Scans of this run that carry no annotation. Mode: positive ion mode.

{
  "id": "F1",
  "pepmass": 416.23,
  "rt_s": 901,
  "peak_list": [[205.1353, 172], [219.1220, 114], [228.1341, 204], [245.2319, 183], [247.2115, 86], [252.0690, 126], [262.3063, 223], [289.1668, 102], [296.0075, 132], [299.2931, 331], [305.2312, 371], [309.0753, 191], [335.6542, 231], [339.0672, 87], [341.8960, 151], [345.0185, 144], [352.1474, 139], [363.1605, 372], [366.2568, 362], [371.0703, 285], [371.8276, 121], [379.3662, 139], [380.3263, 379], [381.0773, 674], [396.8869, 172], [398.4639, 582], [399.1835, 999], [407.4273, 194]]
}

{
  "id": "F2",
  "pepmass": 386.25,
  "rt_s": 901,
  "peak_list": [[131.0637, 127], [144.9637, 78], [151.1213, 117], [159.0738, 311], [167.1219, 49], [193.0044, 215], [196.9605, 53], [202.8856, 55], [222.8298, 130], [237.2645, 168], [250.9079, 113], [263.0336, 65], [268.9318, 135], [279.1122, 72], [287.3559, 265], [297.0664, 521], [297.8686, 109], [313.2267, 187], [314.7886, 306], [323.1379, 598], [325.2180, 76], [333.1499, 626], [341.0391, 341], [350.2562, 149], [350.9163, 999], [358.0388, 108], [368.1842, 228], [369.0735, 317]]
}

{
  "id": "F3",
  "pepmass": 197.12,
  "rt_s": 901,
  "peak_list": [[94.9899, 34], [106.9571, 52], [109.0384, 45], [110.8719, 36], [119.1208, 26], [126.9944, 38], [132.9915, 28], [135.0191, 576], [137.0153, 31], [140.9681, 47], [151.1242, 44], [154.9659, 169], [156.0098, 57], [160.9967, 192], [164.9252, 22], [169.0359, 70], [177.9676, 34], [179.0075, 999], [185.0420, 26]]
}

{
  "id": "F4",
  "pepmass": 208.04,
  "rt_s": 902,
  "peak_list": [[124.0099, 78], [125.9705, 25], [127.8384, 92], [131.0489, 90], [133.0802, 46], [135.0244, 84], [148.0746, 153], [149.0008, 686], [150.0798, 176], [150.8246, 117], [158.1991, 39], [162.2099, 197], [163.1793, 65], [164.1402, 65], [166.1620, 185], [167.0207, 999], [171.9921, 147], [184.9238, 118], [187.1917, 184], [189.1412, 94], [190.0600, 184], [191.0259, 299], [198.8396, 165]]
}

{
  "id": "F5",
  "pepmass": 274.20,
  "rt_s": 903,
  "peak_list": [[84.0194, 212], [91.0559, 51], [95.0990, 53], [95.9299, 175], [109.0605, 388], [110.0001, 116], [111.0867, 49], [121.0816, 153], [123.0928, 192], [131.9916, 113], [135.0548, 314], [135.9350, 60], [149.0681, 691], [159.1441, 55], [163.1257, 323], [173.0888, 176], [196.0966, 105], [197.1029, 125], [204.1577, 46], [205.0984, 999], [211.0166, 255], [229.0510, 604], [239.2225, 61], [241.9436, 100], [245.0031, 160], [262.2816, 95], [265.3019, 134], [272.0656, 105]]
}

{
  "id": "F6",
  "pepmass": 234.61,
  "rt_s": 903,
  "peak_list": [[121.0183, 28], [129.1337, 62], [157.1804, 30], [170.0170, 54], [171.0690, 45], [174.1261, 84], [179.2334, 999], [187.9375, 51], [188.9944, 35], [192.1740, 84], [193.2027, 29], [193.9454, 472], [202.0853, 22], [203.2466, 134], [213.8987, 288], [215.9980, 350], [216.9801, 227]]
}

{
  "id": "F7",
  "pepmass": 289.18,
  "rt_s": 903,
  "peak_list": [[109.0870, 256], [135.0251, 67], [136.9630, 49], [147.1200, 67], [151.0072, 120], [161.0277, 67], [173.1312, 44], [175.0201, 27], [179.1638, 357], [187.0646, 57], [188.9861, 199], [204.9147, 96], [207.1337, 34], [211.1252, 31], [213.1067, 114], [215.1327, 170], [225.0960, 49], [227.1133, 61], [229.1123, 135], [231.0800, 117], [233.1181, 444], [245.2054, 31], [247.0710, 81], [247.7908, 140], [253.1391, 274], [266.1184, 34], [271.1555, 999], [280.2294, 33]]
}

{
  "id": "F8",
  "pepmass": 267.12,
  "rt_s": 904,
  "peak_list": [[99.0706, 54], [121.0744, 81], [126.8961, 117], [135.1394, 134], [136.8307, 158], [147.0931, 81], [151.0768, 59], [152.9144, 139], [154.8189, 53], [176.7920, 57], [185.0728, 333], [187.0100, 188], [193.0081, 75], [194.9678, 86], [203.2248, 86], [209.1593, 118], [216.9751, 104], [221.1285, 112], [222.2409, 97], [223.1006, 89], [224.9428, 165], [225.9471, 385], [230.9535, 98], [234.9979, 67], [238.1512, 60], [239.0032, 107], [249.2570, 999], [250.2002, 180]]
}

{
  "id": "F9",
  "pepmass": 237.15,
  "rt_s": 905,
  "peak_list": [[109.1392, 23], [118.9625, 25], [120.9701, 50], [126.9944, 26], [131.0933, 45], [133.0525, 58], [135.0442, 50], [136.9927, 26], [149.0626, 47], [159.0046, 999], [161.0355, 66], [163.0488, 153], [172.9293, 62], [174.9843, 23], [177.0650, 353], [181.0546, 392], [191.0718, 50], [195.0263, 44], [200.9809, 88], [219.0885, 519]]
}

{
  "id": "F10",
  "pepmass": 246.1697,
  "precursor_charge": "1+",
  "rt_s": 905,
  "peak_list": [[187.0246, 338], [188.0484, 999], [204.9796, 23], [211.2159, 20], [225.2180, 27], [228.1006, 57], [229.0302, 580]]
}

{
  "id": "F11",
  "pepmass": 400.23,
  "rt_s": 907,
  "peak_list": [[170.9488, 53], [193.1977, 44], [195.0466, 105], [215.0357, 49], [219.0650, 203], [253.2211, 97], [257.2440, 42], [264.9810, 62], [267.2872, 48], [273.0624, 62], [283.1296, 124], [286.8523, 84], [302.2598, 94], [311.1484, 69], [318.8763, 48], [329.1942, 182], [339.8107, 178], [347.1910, 449], [355.1371, 61], [356.8977, 49], [358.8867, 133], [364.1170, 66], [365.1597, 999], [365.7747, 84], [376.0163, 55], [382.2360, 241], [383.1420, 122], [385.1057, 100]]
}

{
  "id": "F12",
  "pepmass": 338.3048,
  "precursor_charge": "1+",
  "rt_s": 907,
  "peak_list": [[114.1449, 35], [138.0061, 115], [167.9936, 105], [169.9924, 94], [182.1379, 30], [214.1490, 102], [236.2439, 41], [238.2141, 343], [254.1971, 51], [268.2172, 999], [270.2195, 545]]
}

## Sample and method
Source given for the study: sea water
MS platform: TSQ Vantage (Thermo Scientific)
Setting: coastal bay, surface water
Method: reverse phase LC, TSQ Vantage SRM, ESI
Material: surface seawater
Project: MetaboLights MTBLS293 - GNPS Metabolites from surface seawater collected in Narragansett Bay
Keywords: sea water
